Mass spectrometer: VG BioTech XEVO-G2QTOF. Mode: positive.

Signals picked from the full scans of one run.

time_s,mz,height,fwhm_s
694,744.585,3.1e2,9
694,535.316,2.2e2,7
694,679.457,2.0e2,15
694,275.128,1.8e2,7
694,745.578,1.8e2,6
694,347.192,1.2e2,12
695,534.309,3.8e2,4
695,353.204,1.6e2,10
695,110.522,1.6e2,5
695,920.711,1.6e2,24
695,832.659,1.6e2,8
695,459.319,1.3e2,6
695,503.337,1.2e2,7
695,103.955,1.2e2,28
695,122.923,1.2e2,10
696,785.477,3.3e2,6
696,679.473,2.6e2,6
696,759.405,1.7e2,3
696,501.853,1.2e2,3
697,513.307,2.6e2,8
697,490.787,2.5e2,11
697,501.374,2.0e2,7
697,236.962,1.8e2,11
697,182.188,1.7e2,7
697,307.135,1.3e2,3
697,705.459,1.3e2,6
697,337.209,1.2e2,7
698,590.404,3.0e2,5
698,480.422,2.6e2,2
698,254.156,2.6e2,8
698,170.095,2.1e2,6
698,331.154,1.9e2,6
698,436.402,1.7e2,5
698,812.535,1.3e2,12
698,140.105,1.3e2,11
698,464.429,1.2e2,5
699,335.201,2.6e2,7
699,502.345,2.5e2,7
699,722.504,2.4e2,8
699,811.557,2.0e2,7
699,612.524,1.9e2,6
699,479.832,1.9e2,5
699,191.963,1.4e2,15
699,661.438,1.2e2,6
701,383.183,1.5e2,5
702,146.979,4.0e2,15
702,855.566,1.8e2,4
702,352.197,1.4e2,8
702,723.477,1.4e2,9
702,254.154,3.3e2,11
702,429.238,2.5e2,9
702,349.185,2.5e2,5
702,413.295,1.7e2,4
703,525.222,3.9e2,4
703,153.136,2.8e2,5
703,284.333,2.6e2,6
703,89.505,2.2e2,7
703,919.706,2.0e2,4
703,399.186,1.9e2,12
703,413.179,1.8e2,8
703,363.150,1.8e2,13
703,200.161,1.7e2,6
703,369.193,1.3e2,6
703,415.182,1.2e2,8
704,420.322,2.8e2,4
704,458.280,1.8e2,4
704,399.199,1.8e2,8
704,379.148,1.6e2,3
704,526.234,1.4e2,9
704,700.544,1.3e2,7
704,637.400,3.9e2,9
704,207.157,2.8e2,8
704,633.419,2.7e2,4
704,349.170,2.6e2,16
704,677.450,2.0e2,9
704,149.024,1.6e2,9
704,347.179,1.3e2,10
705,421.243,2.7e2,8
705,142.098,1.6e2,4
705,898.585,1.5e2,3
705,422.298,1.3e2,12
706,351.200,2.7e2,7
706,381.168,2.4e2,13
706,338.337,2.2e2,3
706,184.129,1.7e2,4
706,279.099,1.7e2,19
706,638.416,1.6e2,7
706,184.132,1.5e2,22
707,200.166,3.0e2,12
707,363.160,2.7e2,8
707,146.983,2.5e2,6
707,183.985,2.1e2,4
707,337.212,2.0e2,9
709,353.208,3.2e2,8
709,354.414,3.0e2,13
709,236.142,2.7e2,14
709,853.583,2.0e2,6
709,235.176,1.9e2,9
710,234.961,2.0e2,7
710,920.738,1.8e2,6
710,391.279,1.7e2,11
710,326.378,1.7e2,6
710,331.147,1.7e2,12
710,379.153,1.3e2,5
710,471.283,1.3e2,7
710,179.063,1.2e2,11
710,277.098,1.3e2,5
711,351.194,3.6e2,4
711,637.419,2.8e2,4
711,187.127,2.4e2,9
711,331.155,1.6e2,15
712,136.021,2.5e2,12
712,565.150,1.5e2,7
713,122.922,2.1e2,10
714,351.181,1.8e2,9
714,191.960,1.2e2,9
714,111.019,3.7e2,19
714,138.994,1.9e2,7
714,151.096,1.3e2,8
715,1013.682,4.0e2,6
715,226.171,3.1e2,11
715,969.672,2.2e2,6
715,505.310,2.1e2,9
715,516.352,1.5e2,15
715,202.185,1.5e2,9
715,853.557,1.2e2,10
715,570.839,1.2e2,11
717,926.617,3.8e2,8
717,919.728,1.8e2,16
717,570.849,1.5e2,6
717,182.194,1.4e2,6
717,809.550,1.4e2,10
717,538.366,1.3e2,7
717,893.695,1.2e2,12
718,339.349,2.9e2,4
718,207.160,2.3e2,8
718,883.596,1.7e2,12
718,200.995,1.5e2,10
718,773.610,1.2e2,6
719,515.849,2.2e2,3
719,202.176,1.2e2,8
719,504.807,3.7e2,4
719,838.556,2.9e2,6
719,684.544,1.8e2,3
719,904.692,1.6e2,7
719,516.358,1.6e2,7
719,235.135,1.5e2,18
720,705.475,4.1e2,5
720,926.644,2.2e2,6
720,662.480,2.1e2,9
720,200.163,3.0e2,2
720,515.865,2.7e2,8
720,242.286,2.4e2,17
720,816.659,2.0e2,2
720,186.980,1.2e2,27
720,685.566,1.2e2,4
721,749.536,3.9e2,6
721,882.593,2.9e2,5
721,728.598,1.9e2,8
721,347.186,1.7e2,25
721,112.017,1.4e2,14
721,728.574,1.3e2,11
722,226.183,3.9e2,11
722,838.583,3.3e2,6
722,254.157,3.0e2,4
722,381.167,2.2e2,6
722,795.545,1.9e2,13
722,816.624,1.7e2,7
722,750.517,3.3e2,7
722,351.199,3.3e2,4
722,548.833,2.8e2,14
722,640.533,2.6e2,7
722,200.167,2.0e2,5
722,596.511,2.0e2,10
722,207.157,1.8e2,7
722,170.098,1.5e2,6
722,552.480,1.3e2,6
722,352.193,1.2e2,16
723,429.246,2.7e2,8
723,525.226,2.4e2,9
723,482.292,1.9e2,13
723,839.562,1.8e2,7
723,684.564,1.7e2,11
723,235.181,1.6e2,10
723,508.459,1.4e2,7
723,70.068,1.2e2,8
723,178.947,1.2e2,6
725,441.337,3.9e2,5
725,89.506,3.3e2,17
725,233.083,2.2e2,20
725,279.093,2.1e2,7
725,816.641,1.4e2,5
725,485.353,3.4e2,7
725,289.134,2.9e2,8
725,381.160,2.4e2,6
725,893.699,2.2e2,5
725,138.993,2.2e2,10
725,363.160,2.1e2,9
725,202.180,1.8e2,5
726,427.377,3.0e2,2
726,574.420,2.2e2,4
726,749.505,1.9e2,8
726,142.097,1.8e2,9
726,236.142,1.7e2,4
727,529.375,2.7e2,6
727,355.415,2.2e2,3
727,429.240,2.1e2,16
727,381.173,1.2e2,8
728,236.964,2.7e2,12
728,326.378,1.6e2,8
728,102.090,1.2e2,10
728,422.299,1.2e2,12
729,275.127,1.8e2,7
729,365.165,1.7e2,5
729,143.127,1.5e2,14
729,273.112,1.5e2,7
730,207.159,2.5e2,10
730,89.504,3.0e2,6
730,180.992,1.6e2,5
730,399.181,1.3e2,5
731,233.077,2.2e2,9
731,466.347,2.1e2,7
731,191.958,1.8e2,5
731,399.194,1.5e2,11
733,338.340,2.3e2,5
733,184.983,2.0e2,5
733,326.373,1.8e2,3
733,140.109,1.4e2,8
733,485.361,1.4e2,6
733,275.121,1.2e2,7
734,363.153,2.3e2,7
734,170.095,1.9e2,13
734,236.139,1.9e2,9
734,180.984,1.2e2,4
734,365.173,4.0e2,5
734,367.186,2.7e2,9
734,198.150,2.3e2,5
734,138.997,2.1e2,8
734,331.156,1.5e2,8
734,235.136,1.4e2,6
734,893.697,1.2e2,3
735,202.181,1.9e2,7
735,254.148,1.7e2,5
735,765.520,1.2e2,7
736,187.126,2.4e2,9
736,525.226,2.1e2,4
736,189.959,1.8e2,5
736,336.200,1.5e2,10
736,236.144,1.6e2,14
736,223.985,1.2e2,8
737,251.186,2.0e2,8
737,321.134,1.8e2,8
737,200.996,1.8e2,15
738,236.960,3.2e2,5
738,351.185,2.0e2,3
739,183.987,3.1e2,32
741,143.125,1.9e2,5
741,140.106,1.3e2,10
742,89.503,3.1e2,6
742,251.194,1.5e2,6
742,275.129,1.4e2,4
742,178.950,1.2e2,8
742,354.401,2.2e2,8
742,235.180,2.0e2,22
742,129.066,1.6e2,24
742,198.149,1.6e2,7
742,391.282,1.4e2,22
743,231.101,2.3e2,9
743,200.161,2.2e2,11
743,375.219,1.2e2,6
744,110.522,3.2e2,3
744,919.697,1.5e2,3
744,246.121,1.4e2,6
745,153.140,4.0e2,7
745,234.962,3.8e2,21
745,353.205,2.0e2,13
745,525.233,1.8e2,5
745,189.960,1.6e2,7
746,240.160,3.9e2,20
746,369.209,1.2e2,5
746,151.097,1.2e2,16
747,366.375,2.9e2,5
747,684.203,1.3e2,9
747,234.956,1.7e2,5
747,569.350,1.4e2,6
747,111.090,1.3e2,11
749,536.162,3.3e2,6
750,538.162,2.5e2,4
750,381.168,2.4e2,7
750,569.375,2.1e2,8
750,236.140,2.0e2,6
750,122.925,1.8e2,5
750,275.127,1.8e2,14
750,279.095,1.7e2,4
750,242.278,1.3e2,10
751,367.188,3.0e2,15
751,525.223,2.7e2,8
751,383.182,1.6e2,4
751,98.511,1.5e2,9
751,919.690,1.4e2,4
751,89.506,2.7e2,25
752,354.411,3.8e2,16
752,207.153,2.2e2,3
752,537.159,2.0e2,6
752,919.733,1.8e2,5
752,251.184,1.4e2,10
752,351.196,4.0e2,17
752,240.154,1.9e2,3
752,399.199,1.2e2,6
753,284.336,1.9e2,5
753,143.123,1.9e2,5
753,202.184,1.8e2,6
754,240.168,1.4e2,7
754,109.522,1.4e2,8
754,149.020,1.3e2,7
754,236.143,2.1e2,5
754,331.157,1.7e2,11
754,338.346,1.3e2,12
755,365.166,3.2e2,6
755,349.170,3.2e2,5
755,198.146,2.6e2,10
755,100.074,1.3e2,5
755,200.162,3.3e2,6
755,103.955,1.6e2,7
755,109.022,1.2e2,10
757,189.959,1.4e2,5
758,200.165,3.4e2,16
758,180.989,2.6e2,18
758,233.080,2.2e2,24
759,351.190,3.0e2,4
759,202.180,2.6e2,9
759,525.232,1.2e2,8
759,111.093,1.2e2,5
759,202.176,2.5e2,10
760,254.154,3.0e2,18
760,170.096,2.2e2,20
760,381.166,1.7e2,2
761,234.957,2.5e2,8
761,351.197,2.4e2,5
761,138.998,1.6e2,5
761,335.205,2.6e2,6
761,279.092,1.8e2,4
761,363.158,1.7e2,9
761,375.211,1.4e2,5
762,335.198,3.7e2,7
762,429.243,2.3e2,5
762,251.186,2.1e2,7
763,234.964,3.2e2,7
763,347.173,1.5e2,17
763,136.022,1.3e2,12
763,236.960,3.6e2,7
763,367.195,2.4e2,9
763,721.498,1.2e2,6
765,124.088,3.3e2,15
765,102.089,1.5e2,12
767,382.923,3.1e2,4
767,180.992,1.3e2,6
768,117.958,4.0e2,4
768,180.006,3.6e2,5
768,137.963,3.5e2,8
768,144.986,2.6e2,7
768,92.503,2.4e2,3
768,113.518,2.0e2,4
768,89.008,1.8e2,4
768,100.509,1.3e2,6
768,169.086,1.2e2,6
769,99.512,3.9e2,6
769,190.976,2.4e2,3
770,109.520,2.8e2,4
770,178.992,3.2e2,6
770,130.966,1.7e2,3
771,153.993,1.4e2,5
773,140.950,3.4e2,8
773,108.961,2.5e2,5
773,183.961,2.0e2,8
773,125.964,1.5e2,5
773,196.996,2.3e2,7
773,284.904,2.1e2,3
774,242.983,3.8e2,5
774,128.953,2.4e2,1
774,282.913,3.8e2,1
774,249.913,2.9e2,1
774,253.908,2.1e2,1
775,201.972,2.2e2,2
775,243.883,1.8e2,1
775,188.954,1.2e2,3
775,229.933,2.6e2,3
775,109.521,1.4e2,4
775,186.984,1.9e2,2
775,341.807,2.6e2,1
775,353.836,1.9e2,2
775,159.983,1.5e2,2
775,357.841,1.3e2,2
776,147.931,2.5e2,2
776,356.847,1.6e2,2
776,160.982,3.2e2,6
776,149.931,1.8e2,4
776,199.028,1.2e2,4
776,114.016,1.2e2,2
776,124.955,1.7e2,3
